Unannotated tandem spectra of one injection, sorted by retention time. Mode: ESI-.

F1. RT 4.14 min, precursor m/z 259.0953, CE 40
140.0477 999
141.0540 267
139.0443 219
102.9492 208
146.9382 133
103.9209 56
96.0393 48
155.0666 43
88.0405 35
74.0238 32
61.9881 29
96.9700 28
92.0349 24
154.0631 15

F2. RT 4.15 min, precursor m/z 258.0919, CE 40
140.0477 999
102.9491 363
139.0444 287
146.9383 190
141.0539 168
103.9206 97
126.9786 65
96.0392 55
88.0407 48
155.0664 47
61.9882 40
128.9749 39
96.9701 38
78.9592 33

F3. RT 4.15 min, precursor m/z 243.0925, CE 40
146.9608 999
174.9556 199
168.0617 113
118.9660 72
243.0922 57
198.0664 44
167.0585 37
147.9642 27
80.9652 24
173.1017 23
124.0528 23
197.0635 22
199.0818 21
156.0750 21

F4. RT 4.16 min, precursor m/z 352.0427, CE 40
78.9591 999
96.9701 306
241.0112 40
242.0146 13
150.9795 12

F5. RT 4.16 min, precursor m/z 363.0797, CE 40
78.9590 999
96.9700 280
247.0309 32
126.9047 21
246.0274 14
61.9882 14
164.0706 12
153.0381 12
153.9896 12
114.0652 10
173.9714 10
146.9607 10

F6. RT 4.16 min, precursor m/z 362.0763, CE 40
78.9590 999
96.9701 254
126.9048 38
247.0307 24
152.0348 24
164.0710 20
246.0273 19
108.0456 15
153.0379 13
174.9553 11
61.9881 11

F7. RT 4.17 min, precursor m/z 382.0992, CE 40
78.9590 999
96.9700 254
134.0468 63
88.0406 27
241.0110 21
80.9633 19
242.0150 17
141.0124 16
152.9957 16
135.0512 15
150.9792 14
71.0136 13
146.0817 12
206.0677 12

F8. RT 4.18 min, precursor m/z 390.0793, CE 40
78.9590 999
96.9700 278
247.0312 24
153.9895 19
246.0272 15
91.0508 11

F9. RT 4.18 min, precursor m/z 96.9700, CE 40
78.9591 999
96.9700 183

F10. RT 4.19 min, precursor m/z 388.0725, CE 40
78.9591 999
96.9701 325
91.0507 94
123.0449 58
152.1018 29
88.0406 17
271.0085 17
246.0280 15

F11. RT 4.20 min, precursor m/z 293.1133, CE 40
91.0507 999
152.1019 416
90.0474 278
151.0986 221
74.0238 107
227.1330 91
89.0440 80
226.1295 77
88.0407 48
142.0303 45
150.0953 38
225.1262 29
73.0205 27
75.0635 24

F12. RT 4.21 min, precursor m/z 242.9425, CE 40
146.9609 999
174.9557 248
118.9658 72
172.0070 36
172.0779 31
78.9592 13
189.0080 11
171.0823 10

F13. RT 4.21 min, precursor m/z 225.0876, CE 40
91.0508 999
152.1021 551
151.0987 384
90.0474 339
75.0637 141
74.0239 134
89.0441 88
150.0953 74
88.0407 60
73.0205 50
104.0624 46
121.0884 43
74.0602 42
103.0589 19

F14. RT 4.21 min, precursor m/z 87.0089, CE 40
87.0088 999
59.0136 274
63.5439 115

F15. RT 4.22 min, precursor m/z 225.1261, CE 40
91.0508 999
152.1020 577
151.0987 301
90.0474 289
74.0238 140
75.0636 131
89.0440 78
150.0954 56
104.0624 51
88.0406 46
121.0883 42
73.0205 40
74.0603 35
103.0590 14

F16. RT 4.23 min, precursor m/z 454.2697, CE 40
91.0508 999
152.1020 358
90.0474 191
227.1329 183
151.0986 143
226.1297 96
74.0238 94
89.0440 35
225.1264 31
88.0407 21
73.0205 21
78.9592 19
150.0956 16
75.0636 15

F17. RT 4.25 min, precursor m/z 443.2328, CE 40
140.0477 999
141.0540 228
139.0443 94
90.0013 89
76.9977 86
88.0406 50
96.0392 41
148.0706 25
91.0508 25
164.0480 17
182.0583 17
90.0473 15
74.0238 14
103.0782 14

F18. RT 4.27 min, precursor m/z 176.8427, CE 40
146.9608 999
118.9659 513
176.8427 166
147.9644 42
148.9650 13
175.0976 11

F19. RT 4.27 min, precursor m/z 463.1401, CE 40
78.9591 999
162.0296 775
140.0477 518
76.9977 249
161.0262 184
139.0448 123
96.9702 115
182.0582 81
163.0349 70
164.0479 66
148.0709 62
74.0238 62
90.0013 59
141.0539 57

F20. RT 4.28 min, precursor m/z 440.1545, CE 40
140.0477 999
139.0443 306
76.9977 132
90.0013 116
141.0540 68
96.0392 50
138.0409 43
88.9980 22
78.9590 19
74.0239 16
108.0117 16
164.0474 15
103.0785 15
75.9944 14

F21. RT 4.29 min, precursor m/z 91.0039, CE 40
89.0246 999
62.9050 93
63.0257 90
73.0178 89

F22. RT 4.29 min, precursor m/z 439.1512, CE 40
140.0476 999
139.0442 523
76.9977 127
114.0558 118
90.0013 105
138.0409 82
141.0540 66
78.9590 56
96.0390 49
115.0412 36
115.0591 32
75.9941 27
156.0661 27
88.9978 25

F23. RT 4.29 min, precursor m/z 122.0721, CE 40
61.0202 999
60.0168 143
122.0721 126
95.0140 49
76.0396 45
94.0300 16

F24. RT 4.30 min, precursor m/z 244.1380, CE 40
146.9607 999
76.0395 583
88.0406 213
174.9555 197
118.9660 75
75.0360 56
89.0440 47
101.0634 44
90.0473 40
175.0971 40
173.1015 34
74.0241 33
147.9638 32
91.0508 30

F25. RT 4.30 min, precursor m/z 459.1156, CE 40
78.9590 999
96.9700 132
153.9897 43
247.0314 24
246.0270 12
88.0405 12

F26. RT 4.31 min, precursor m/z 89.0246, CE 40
89.0246 999
60.9930 18
71.0138 16
61.9059 15
51.0715 14

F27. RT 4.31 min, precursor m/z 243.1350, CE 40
76.0395 999
146.9608 682
75.0361 230
174.9555 147
88.0406 70
74.0238 48
118.9659 41
89.0433 28
78.9589 27
175.0970 22
74.0326 21
59.0135 17
71.0500 17
136.1071 13

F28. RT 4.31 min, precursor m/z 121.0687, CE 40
61.0202 999
60.0168 167
76.0396 96
121.0686 43
91.0589 38
59.0136 36
94.0302 18
95.0142 18
119.0724 15
119.0361 15
93.0349 14
75.0363 12

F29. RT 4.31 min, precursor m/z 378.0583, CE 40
78.9590 999
150.9796 537
96.9700 215
241.0111 127
151.9830 75
223.0005 74
242.0145 35
192.9900 24
224.0038 20
88.0406 16
204.9900 12
136.0401 12

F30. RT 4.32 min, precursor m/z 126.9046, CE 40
126.9046 999
82.9895 322
84.9852 115
83.0502 66
125.0246 9
83.0138 7
80.9686 6

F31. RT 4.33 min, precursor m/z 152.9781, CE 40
110.9844 999
108.9887 372
66.9943 205
64.9986 129
152.9779 22

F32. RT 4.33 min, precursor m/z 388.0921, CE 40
78.9590 999
153.9898 302
152.9864 240
96.9700 205
246.0278 77
151.9831 70
228.0175 41
245.0245 36
247.0311 32
88.0406 23
229.0204 20
150.9796 18
244.0209 18
227.0147 17

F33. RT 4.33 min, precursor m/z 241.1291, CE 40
76.0395 999
146.9608 461
75.0361 416
174.9556 103
74.0327 97
78.9591 63
74.0239 48
150.9797 39
175.0971 37
73.0293 30
118.9659 27
89.0432 26
88.0398 17
73.0204 14

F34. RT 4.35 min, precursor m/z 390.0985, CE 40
78.9590 999
153.9898 488
96.9700 191
152.9864 149
247.0311 99
229.0206 59
246.0278 58
151.9830 30
228.0172 29
198.0071 23
245.0245 17
143.0634 11
88.0406 10

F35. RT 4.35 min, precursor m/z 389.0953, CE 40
78.9590 999
153.9897 446
96.9700 212
152.9864 177
247.0311 76
246.0275 58
229.0206 41
228.0173 35
151.9831 33
245.0241 20
88.0406 16
198.0070 14
227.0139 11
197.0027 11

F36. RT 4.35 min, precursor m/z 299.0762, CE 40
137.0241 999
89.0246 992
71.0136 680
101.0247 526
59.0135 447
179.0344 415
138.0274 364
113.0244 343
93.0349 285
119.0346 279
88.0405 246
180.0378 212
90.0279 156
72.9930 131

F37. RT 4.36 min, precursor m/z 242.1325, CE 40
146.9608 999
76.0395 453
174.9555 203
75.0361 138
118.9659 53
91.0589 51
78.9590 41
175.0971 33
73.0320 27
74.0328 25
147.9643 25
150.9796 24
189.0074 20
59.0137 18

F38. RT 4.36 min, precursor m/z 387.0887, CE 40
78.9590 999
153.9898 241
152.9864 239
96.9700 218
151.9831 122
88.0406 73
245.0244 57
246.0278 47
244.0213 45
150.9797 41
227.0134 26
226.0107 23
228.0179 22
174.9549 19

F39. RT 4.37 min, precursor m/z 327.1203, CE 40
78.9590 999
96.9700 88
146.9379 12

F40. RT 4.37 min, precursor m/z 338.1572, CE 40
78.9590 999
96.9700 111
88.0404 14
73.0405 12

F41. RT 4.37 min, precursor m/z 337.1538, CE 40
78.9590 999
96.9700 110
88.0405 18
73.0406 16
146.0609 12

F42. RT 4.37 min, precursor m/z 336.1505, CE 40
78.9590 999
96.9700 105
73.0406 24
88.0406 23
146.0608 19
71.0136 13
115.0036 12

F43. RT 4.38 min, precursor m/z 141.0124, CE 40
141.0124 999
95.0255 929
97.0673 217
98.0711 195
96.0290 189
69.0342 167
99.0455 164
139.0638 127
85.0297 39
96.0391 37
97.0303 34
75.0086 32
71.0499 30
71.0140 29

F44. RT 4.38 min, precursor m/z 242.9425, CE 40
146.9607 999
174.9555 208
76.0395 63
118.9660 62
175.0966 55
78.9589 42
59.0135 37
73.0320 37
147.9645 35
157.0863 30
79.9574 22
173.0813 21
189.0075 21
74.0245 19

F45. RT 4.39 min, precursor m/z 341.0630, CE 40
78.9590 999
150.9797 521
96.9700 222
241.0111 96
151.9830 73
223.0005 58
242.0143 24
224.0039 17
192.9899 17
204.9901 10

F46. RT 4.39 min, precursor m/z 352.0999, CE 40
78.9590 999
153.9897 462
96.9700 212
152.9863 111
247.0311 68
229.0205 46
246.0277 31
228.0172 20
198.0068 16

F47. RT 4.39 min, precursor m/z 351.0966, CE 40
78.9590 999
153.9897 426
96.9700 216
152.9864 134
247.0311 65
229.0205 41
246.0278 39
151.9831 23
228.0173 21
198.0068 14
245.0241 12

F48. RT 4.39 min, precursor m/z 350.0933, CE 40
78.9590 999
153.9897 388
96.9700 216
152.9864 162
247.0311 51
246.0277 42
151.9831 36
229.0205 35
228.0173 26
245.0242 16
198.0069 11

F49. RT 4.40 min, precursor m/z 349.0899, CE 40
78.9590 999
153.9897 295
152.9864 232
96.9700 211
151.9831 65
246.0278 57
228.0174 34
245.0242 24
247.0311 23
227.0139 17
150.9796 16
229.0204 14
244.0210 14
74.0246 10

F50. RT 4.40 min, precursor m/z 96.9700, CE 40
78.9590 999
96.9699 205

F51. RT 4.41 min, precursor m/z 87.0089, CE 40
87.0088 999
84.9850 114
68.9535 103
77.4841 103
77.7826 92

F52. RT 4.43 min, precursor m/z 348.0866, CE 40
78.9591 999
96.9701 223
153.9898 188
152.9864 180
151.9830 95
141.0123 37
245.0247 33
150.9798 29
244.0206 24
61.9880 23
246.0269 19
228.0175 18
226.0101 16
139.0634 16

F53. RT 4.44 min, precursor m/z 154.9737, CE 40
110.9844 999
66.9943 251
154.9738 88
108.9887 84
137.0605 44
114.0557 39
64.9986 31
113.0607 25
96.9606 19

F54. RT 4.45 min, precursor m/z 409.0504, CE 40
78.9590 999
96.9700 99
112.9856 54
150.9799 47
68.9955 45
241.0107 30
97.9763 24
88.0406 11

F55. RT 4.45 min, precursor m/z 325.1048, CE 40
78.9590 999
96.9700 74

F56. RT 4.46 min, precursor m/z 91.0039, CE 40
89.0247 999
78.1642 79
53.8127 72
71.0139 72
83.9470 70
76.6540 69
57.3230 69
50.4522 60
58.4666 59

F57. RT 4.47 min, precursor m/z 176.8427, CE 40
146.9607 999
118.9658 501
176.8427 210
147.9644 49
113.0607 45
59.0135 40
87.0092 23
85.0661 23
71.0138 20
148.9655 20
133.9533 20

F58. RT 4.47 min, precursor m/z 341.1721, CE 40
134.0469 999
78.9590 746
135.0511 185
96.9700 68
150.9796 29
97.9760 14

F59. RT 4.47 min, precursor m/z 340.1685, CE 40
78.9591 999
134.0469 609
96.9701 89
150.9798 31
97.9764 19
80.9633 16

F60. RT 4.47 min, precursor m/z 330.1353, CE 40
78.9590 999
96.9700 68
97.9763 10

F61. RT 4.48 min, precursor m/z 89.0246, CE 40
89.0246 999
60.9931 30
62.0096 20
71.0137 18

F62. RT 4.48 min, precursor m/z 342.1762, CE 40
134.0469 999
135.0510 280
78.9590 181
136.0552 27
96.9699 26
150.9797 12

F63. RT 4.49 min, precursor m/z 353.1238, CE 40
139.0636 999
138.0602 237
140.0699 143
78.9590 52
96.9703 31
137.0569 15
153.9897 12

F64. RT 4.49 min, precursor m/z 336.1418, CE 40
78.9590 999
96.9700 76

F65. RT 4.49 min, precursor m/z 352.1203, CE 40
139.0636 999
138.0603 267
140.0698 115
78.9590 83
96.9702 41
137.0571 30
140.0603 18
153.9897 16

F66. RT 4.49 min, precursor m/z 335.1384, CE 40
78.9590 999
96.9701 75

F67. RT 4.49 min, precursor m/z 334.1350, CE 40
78.9590 999
96.9701 68

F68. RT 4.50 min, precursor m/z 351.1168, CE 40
139.0637 999
138.0603 355
78.9591 178
96.9701 103
140.0701 51
137.0568 48
153.9902 30
152.9861 12

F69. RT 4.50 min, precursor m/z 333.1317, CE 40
78.9590 999
96.9700 73
76.0394 17

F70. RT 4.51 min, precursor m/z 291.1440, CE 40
59.0135 999
73.0294 542
60.0168 104
74.0327 75
71.0137 41
143.0708 31
291.1438 28
111.0451 24
101.0612 19
83.0503 11
144.0747 10

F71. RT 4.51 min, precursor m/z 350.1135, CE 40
78.9590 999
139.0637 327
96.9700 297
138.0603 221
153.9901 42
137.0569 39
247.0314 20
152.9861 14
246.0275 12
80.9653 11
140.0699 11

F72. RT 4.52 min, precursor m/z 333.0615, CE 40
78.9591 999
96.9702 78
76.0395 68
74.9998 26
171.0054 24
61.0203 23
57.9754 22
152.9948 19
112.9857 17
75.0476 15
80.9652 15
59.0136 15
75.0362 15

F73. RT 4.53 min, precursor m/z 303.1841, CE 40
61.0202 999
76.0395 403
60.0168 141
75.0361 115
74.0238 23
59.0135 22
74.0328 21
146.9609 20
150.0941 18
303.1813 15
117.0646 14
88.0402 14
106.0773 12

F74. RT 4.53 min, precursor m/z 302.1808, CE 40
61.0202 999
76.0395 390
60.0168 182
75.0361 157
74.0327 35
59.0135 27
74.0238 27
106.0780 16
88.0403 15
130.0865 15
150.0940 13
73.0292 13
116.0615 11

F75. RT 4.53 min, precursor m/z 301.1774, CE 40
61.0202 999
76.0395 356
60.0169 258
75.0361 218
74.0328 65
59.0135 53
88.0406 43
74.0239 32
73.0294 24
130.0867 21
150.0940 15
149.0907 12
116.0614 11
106.0773 10

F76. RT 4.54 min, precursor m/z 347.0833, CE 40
78.9591 999
96.9701 168
244.0214 16

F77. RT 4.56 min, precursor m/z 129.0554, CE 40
59.0135 999
129.0555 452
57.0342 406
85.0661 379
58.0405 236
60.0200 124
84.9854 96
71.0136 92
111.0452 83
87.0455 56
59.0470 52
126.9048 52
71.0503 47
85.0297 40

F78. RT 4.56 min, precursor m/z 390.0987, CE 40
78.9591 999
96.9701 150
247.0313 32
246.0279 16
153.9900 13

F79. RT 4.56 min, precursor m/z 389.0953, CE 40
78.9591 999
96.9701 157
247.0313 27
246.0281 22
153.9900 12

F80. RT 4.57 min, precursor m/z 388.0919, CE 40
78.9591 999
96.9701 158
246.0281 28
245.0247 13
247.0312 11
153.9898 10

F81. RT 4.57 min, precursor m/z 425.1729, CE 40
122.0642 999
74.0157 434
78.9591 327
102.0111 306
103.0145 219
121.0608 199
148.0433 170
73.0125 154
149.0467 133
76.0315 94
96.9701 89
104.0544 72
147.0403 44
101.0079 23

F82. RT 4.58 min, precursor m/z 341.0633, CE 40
78.9591 999
96.9701 200
241.0114 27
150.9797 11

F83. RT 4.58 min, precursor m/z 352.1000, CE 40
78.9591 999
96.9701 215
247.0311 23

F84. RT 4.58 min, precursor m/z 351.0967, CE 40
78.9591 999
96.9701 223
247.0308 17
153.9899 10
246.0276 10

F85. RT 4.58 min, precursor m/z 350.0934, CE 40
78.9591 999
96.9701 240
247.0311 15
246.0281 14

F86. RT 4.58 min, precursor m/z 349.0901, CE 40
78.9591 999
96.9701 267
246.0281 15

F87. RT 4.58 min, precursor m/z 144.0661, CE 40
99.0457 999
100.0491 75

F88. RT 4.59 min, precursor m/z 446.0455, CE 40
78.9591 999
96.9701 196
241.0114 104
242.0148 30
223.0009 22
150.9798 18

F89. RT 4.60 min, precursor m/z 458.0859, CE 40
78.9591 999
96.9701 203
247.0313 78
246.0279 48
229.0206 16
153.9900 16
245.0242 12
228.0174 12

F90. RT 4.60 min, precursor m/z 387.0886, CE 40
78.9591 999
96.9701 163
245.0245 21
246.0280 15
244.0210 15

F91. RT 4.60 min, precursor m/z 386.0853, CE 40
78.9591 999
96.9701 171
244.0213 24
245.0246 13

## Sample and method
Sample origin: Caenorhabditis elegans
This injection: fraction: 4.5-5 min; treatment: heat shock; method: negative mode; fractionation: fraction 4.5-5 min
Dataset: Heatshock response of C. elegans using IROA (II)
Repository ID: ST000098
